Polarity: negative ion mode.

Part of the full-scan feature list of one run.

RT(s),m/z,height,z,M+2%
915,244.850,2.4e1,-,-
915,145.892,1.7e1,-,-
915,486.276,1.4e1,-,-
916,237.862,2.3e1,-,-
916,176.849,2.0e1,-,-
916,302.769,9.1e0,-,-
917,182.985,1.1e1,-,-
918,101.930,3.0e1,-,-
918,142.888,2.8e1,-,-
918,140.894,1.8e1,-,-
918,178.835,1.2e1,-,-
919,241.856,1.8e1,-,-
919,187.884,1.6e1,-,-
920,926.195,2.7e1,-,-
921,216.843,2.1e1,-,-
921,126.901,1.4e1,-,-
922,101.932,3.2e1,-,-
922,196.896,1.6e1,-,-
923,200.883,2.6e1,-,-
924,485.266,3.3e1,-,-
924,198.888,3.1e1,-,-
924,260.809,2.5e1,-,-
924,114.931,2.3e1,-,-
924,236.862,2.2e1,-,-
924,743.472,2.1e1,-,-
925,293.167,2.3e1,-,-
925,216.848,1.8e1,-,-
925,256.812,1.4e1,-,-
925,188.881,1.4e1,-,-
926,237.863,2.4e1,-,-
926,148.897,1.6e1,-,-
926,1001.238,1.5e1,-,-
926,201.854,1.2e1,-,-
926,326.173,7.1e0,-,-
927,199.840,2.0e1,-,-
927,154.941,9.1e0,-,-
928,169.871,2.2e1,-,-
928,132.918,1.4e1,-,-
928,321.771,1.1e1,-,-
930,143.895,2.8e1,-,-
